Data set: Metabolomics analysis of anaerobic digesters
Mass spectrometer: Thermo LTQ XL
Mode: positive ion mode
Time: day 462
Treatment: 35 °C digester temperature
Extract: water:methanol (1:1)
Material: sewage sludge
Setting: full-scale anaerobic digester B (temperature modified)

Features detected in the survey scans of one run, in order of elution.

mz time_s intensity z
60.057 820 8.7e3 -
261.131 820 8.3e3 -
146.093 821 3.2e4 -
98.975 821 2.1e4 -
339.971 821 9.3e3 -
88.075 822 1.9e5 -
208.557 822 8.4e3 -
165.013 822 2.4e4 -
146.099 822 1.6e4 -
89.071 822 9.8e3 -
164.106 823 1.4e5 -
286.120 823 4.0e4 -
200.026 823 3.1e4 -
288.117 823 2.3e4 -
151.096 823 1.8e4 -
192.052 823 1.4e4 -
286.099 823 1.3e4 -
181.981 823 1.2e4 -
256.952 823 9.5e3 -
61.047 823 8.0e3 -
130.159 824 2.7e5 -
360.959 824 1.1e4 -
77.004 825 1.0e4 -
200.996 826 2.1e4 -
118.086 826 1.6e4 -
164.125 826 1.2e4 -
420.970 826 1.1e4 -
286.097 826 9.7e3 -
100.112 827 8.0e3 -
331.234 828 1.3e4 -
176.139 828 1.2e4 -
309.098 829 5.3e4 -
325.073 829 4.2e4 -
286.106 829 3.2e4 -
77.071 829 1.9e4 -
164.121 829 1.8e4 -
83.060 829 1.1e4 -
81.520 829 9.1e3 -
199.001 830 6.4e4 -
240.015 830 2.0e4 -
175.001 830 1.6e4 -
286.129 830 1.3e4 -
386.073 830 1.2e4 -
80.947 830 1.0e4 -
158.986 830 1.9e4 -
202.969 830 1.3e4 -
269.102 830 8.8e3 -
326.067 831 3.1e4 -
157.974 831 1.9e4 -
164.079 831 1.9e4 -
402.047 831 1.4e4 -
317.989 831 9.3e3 -
200.031 831 8.4e3 -
255.989 831 8.4e3 -
74.096 832 2.2e5 -
286.120 832 3.0e4 -
164.140 832 1.8e4 -
65.019 832 1.8e4 -
141.113 832 1.1e4 -
317.218 832 9.7e3 -
77.071 832 9.4e3 -
286.107 833 2.5e4 -
192.544 833 1.1e4 -
243.287 833 1.1e4 -
198.950 834 1.4e4 -
286.101 834 1.2e4 -
310.099 834 9.9e3 -
217.104 834 9.3e3 -
181.981 834 8.5e3 -
200.027 835 2.8e4 -
200.018 835 2.4e4 -
114.091 835 1.8e4 -
289.113 835 1.3e4 -
158.153 835 1.0e4 -
324.062 835 8.6e3 -
256.949 836 1.2e4 -
139.990 836 1.1e4 -
80.993 837 1.2e4 -
370.295 837 1.2e4 -
158.987 837 1.1e4 -
214.083 837 8.6e3 -
268.097 838 2.6e4 -
358.012 838 9.9e3 -
197.960 838 9.0e3 -
74.096 838 2.0e5 1
200.018 838 2.2e4 -
82.026 838 1.5e4 -
164.106 839 1.2e5 -
146.094 839 2.8e4 -
168.122 839 1.1e4 -
286.128 839 9.8e3 -
218.996 839 8.5e3 -
193.142 840 1.2e4 -
158.996 841 2.3e5 -
131.162 841 2.3e4 -
98.975 842 2.1e4 -
79.990 842 1.1e4 -
309.099 843 4.0e4 -
101.070 843 3.2e4 -
164.079 843 2.4e4 -
124.095 843 1.4e4 -
269.100 843 1.2e4 -
194.810 843 8.1e3 -
164.106 844 1.2e5 -
164.079 846 2.4e4 -
164.124 846 2.0e4 -
122.964 846 9.2e3 -
164.140 846 2.5e4 -
74.096 847 2.1e5 -
183.047 847 2.6e4 -
166.113 847 2.5e4 -
60.057 847 8.8e3 -
218.033 849 2.4e5 -
288.117 849 1.9e4 -
256.950 849 8.4e3 -
164.106 850 7.4e4 -
298.994 850 8.5e3 -
100.112 851 9.7e3 -
286.107 852 2.6e4 -
158.985 852 2.0e4 -
77.071 852 1.8e4 -
222.152 852 1.7e4 -
200.027 853 3.5e4 -
286.122 853 3.1e4 -
198.950 853 8.9e3 -
77.004 853 8.7e3 -
166.106 854 2.9e5 -
294.929 854 1.3e4 -
200.013 854 1.0e4 -
138.938 854 8.9e3 -
120.966 854 1.0e5 -
325.073 854 3.8e4 -
164.099 854 2.7e4 -
164.125 854 1.3e4 -
123.091 855 2.7e5 -
74.096 855 2.2e5 -
178.125 855 6.4e4 -
198.185 855 2.0e4 -
200.028 855 1.7e4 -
218.996 856 1.5e4 -
474.974 856 1.0e4 -
175.118 857 5.5e4 -
305.087 857 1.7e4 -
158.984 857 1.5e4 -
192.544 857 1.1e4 -
358.012 857 9.5e3 -
114.091 858 1.7e4 -
247.004 858 1.1e4 -
164.131 858 1.0e4 -
60.057 858 8.7e3 -
163.132 859 1.2e4 -
261.130 860 1.1e4 -
165.050 861 2.2e5 1
98.975 861 2.3e4 -
225.072 861 2.1e4 -
266.036 861 1.5e4 -
82.026 861 1.4e4 -
166.116 861 1.3e4 -
183.061 862 2.4e5 1
201.072 862 4.9e4 -
124.024 862 2.6e4 -
309.098 862 2.5e4 -
300.024 862 2.1e4 -
317.218 862 1.0e4 -
202.056 862 9.8e4 1
282.013 862 8.3e4 1
185.046 862 4.8e4 -
105.042 862 3.9e4 -
142.034 862 3.8e4 -
322.990 862 3.1e4 -
246.181 862 2.7e4 -
279.159 862 2.3e4 -
203.040 862 1.7e4 -
151.096 862 1.5e4 -
342.034 862 1.4e4 -
99.091 862 1.3e4 -
243.287 862 1.2e4 -
124.024 863 3.4e4 -
150.094 863 2.4e4 -
398.976 863 1.4e4 -
256.945 863 1.2e4 -
225.022 863 1.1e4 -
143.018 863 1.1e4 -
164.106 864 7.6e4 -
165.000 864 2.6e4 -
204.016 864 2.6e4 -
166.052 864 2.2e4 -
368.104 864 1.3e4 -
180.975 864 1.1e4 -
164.140 866 1.3e4 -
176.139 866 1.0e4 -
267.172 867 9.5e3 -
146.093 868 2.9e4 -
240.987 868 1.6e4 -
206.027 868 1.5e4 -
149.117 868 1.1e4 -
105.042 869 3.4e4 -
101.071 869 3.3e4 -
325.073 869 2.9e4 -
158.154 869 8.3e3 -
200.027 870 4.1e4 -
164.126 870 1.5e4 -
301.008 870 4.5e4 -
309.099 870 2.6e4 -
114.091 870 2.4e4 -
199.180 870 1.4e4 -
143.018 870 1.2e4 -
184.063 870 1.2e4 -
178.125 871 4.3e4 -
104.107 871 1.5e4 -
289.113 871 1.1e4 -
175.001 871 1.1e4 -
158.012 874 2.7e5 1
90.525 874 1.4e4 -
59.061 874 8.5e3 -
208.557 875 1.1e4 -
164.121 876 1.7e4 -
297.965 876 1.7e4 -
200.016 877 3.6e4 -
239.106 877 1.0e4 -
196.918 877 1.0e4 -
458.348 877 8.3e3 -
377.007 878 3.6e4 -
98.975 878 3.3e4 -
185.021 878 1.3e4 -
139.998 878 1.1e4 -
248.160 878 9.5e3 -
90.525 878 2.8e4 -
141.113 878 9.2e3 -
200.019 879 7.5e4 -
220.021 879 3.5e4 -
358.012 879 2.9e4 -
158.985 879 2.7e4 -
202.019 879 2.2e4 -
164.140 879 2.2e4 -
192.544 879 1.7e4 -
168.122 879 1.3e4 -
199.982 879 1.1e4 -
200.063 879 1.1e4 -
158.012 880 3.2e5 -
365.969 880 8.7e3 -
297.991 881 3.8e5 1
180.978 881 2.7e5 -
260.044 881 1.2e5 -
356.472 881 2.4e4 -
298.994 881 2.2e4 -
262.042 881 1.5e4 -
256.964 882 2.3e5 -
241.049 882 4.6e4 -
143.994 882 1.3e4 -
306.264 882 1.2e4 -
339.971 882 8.7e3 -
473.991 882 8.6e3 -
242.003 882 8.2e3 -
222.005 883 6.8e4 1
354.941 883 5.7e4 -
98.975 883 3.6e4 -
277.478 883 2.4e4 -
198.483 883 9.1e3 -
139.992 884 1.5e4 -
260.957 884 1.0e4 -
197.955 884 9.3e3 -
246.156 885 2.3e4 -
200.013 885 1.9e4 -
140.004 885 1.6e4 -
107.031 885 1.1e4 -
123.091 886 3.0e5 -
384.082 886 4.4e4 -
146.099 886 2.0e4 -
286.106 886 1.6e4 -
102.033 886 1.6e4 -
200.036 886 1.2e4 -
199.941 886 1.2e4 -
200.105 886 1.1e4 -
181.981 886 1.1e4 -
139.999 886 1.0e4 -
194.809 886 8.6e3 -
207.488 886 8.5e3 -
81.520 886 2.6e4 -
158.984 886 2.1e4 -
301.984 886 1.5e4 -
98.975 887 4.7e4 -
147.112 887 4.3e4 -
164.080 887 2.5e4 -
164.140 887 2.0e4 -
200.042 887 1.9e4 -
316.985 888 3.4e5 1
414.953 888 5.7e4 -
146.093 888 3.1e4 -
202.027 888 2.4e4 -
294.929 888 2.3e4 -
354.907 888 2.2e4 -
320.523 888 1.6e4 -
324.061 888 1.5e4 -
200.027 889 5.4e4 -
316.001 889 5.4e4 -
241.528 889 4.2e4 -
200.018 889 4.1e4 -
219.037 889 3.4e4 -
59.061 889 2.6e4 -
60.063 889 2.4e4 -
256.951 889 1.9e4 -
288.117 889 1.7e4 -
200.034 889 1.4e4 -
60.045 889 1.3e4 -
325.072 890 2.0e4 -
256.946 890 1.5e4 -
228.493 890 1.3e4 -
157.997 890 1.1e4 -
307.488 891 2.3e4 -
198.950 891 1.7e4 -
259.060 891 1.2e4 -
255.939 891 9.8e3 -
196.952 892 2.7e5 -
338.967 892 9.3e4 -
218.996 892 3.6e4 -
166.114 892 2.4e4 -
90.526 892 2.4e4 -
105.042 892 2.3e4 -
237.979 892 2.1e4 -
222.026 892 1.1e4 -
436.945 892 1.1e4 -
523.302 892 9.8e3 -
183.047 893 7.0e4 -
204.015 893 6.6e4 -
81.988 893 3.6e4 -
158.984 893 2.0e4 -
192.052 893 1.6e4 -
208.557 893 1.5e4 -
158.986 894 2.3e4 -
159.999 894 1.4e4 -
114.091 895 2.2e4 -
255.989 895 1.5e4 -
223.010 895 1.2e4 -
200.034 895 1.2e4 -
100.112 895 1.0e4 -
256.973 896 6.5e4 -
474.974 896 2.9e4 -
141.113 896 1.1e4 -
222.152 896 1.1e4 -
130.058 896 9.3e3 -
262.981 897 2.7e4 -
305.087 897 2.0e4 -
320.978 897 1.4e4 -
201.020 897 1.2e4 -
496.956 897 1.2e4 -
309.099 898 2.0e4 -
157.974 898 1.2e4 -
303.067 898 9.5e3 -
257.968 899 1.6e4 -
191.022 899 1.1e4 -
98.975 900 3.5e4 -
193.143 900 1.3e4 -
196.917 900 1.1e4 -
325.069 901 2.0e4 -
82.026 901 1.4e4 -
200.009 901 1.1e4 -
217.049 902 5.0e4 -
200.042 902 1.9e4 -
158.000 902 1.1e4 -
197.960 902 9.6e3 -
142.034 902 9.2e3 -
200.019 904 4.6e4 -
286.107 904 2.2e4 -
213.934 904 1.4e4 -
104.107 904 1.3e4 -
479.277 904 9.4e3 -
316.960 904 8.9e3 -
101.071 905 3.3e4 -
164.118 905 2.2e4 -
81.520 905 1.4e4 -
175.001 906 1.2e4 -
96.921 906 1.2e4 -
414.321 906 1.1e4 -
146.094 907 2.9e4 -
167.110 907 1.7e4 -
177.007 907 1.6e4 -
261.047 907 1.3e4 -
228.494 907 1.1e4 -
204.995 907 8.9e3 -
325.073 908 2.6e4 -
200.030 908 1.6e4 -
158.153 908 8.4e3 -
199.941 908 8.3e3 -
232.929 908 8.0e3 -
149.117 908 8.0e3 -
105.042 909 2.4e4 -
158.985 909 2.0e4 -
77.071 909 2.0e4 -
66.150 909 1.2e4 -
194.810 909 9.4e3 -
197.955 909 9.2e3 -
157.996 909 9.1e3 -
164.113 909 1.1e5 -
164.106 909 1.0e5 -
200.027 909 4.4e4 -
124.086 909 2.7e4 -
164.100 909 1.9e4 -
202.056 910 1.7e4 -
135.101 910 9.9e3 -
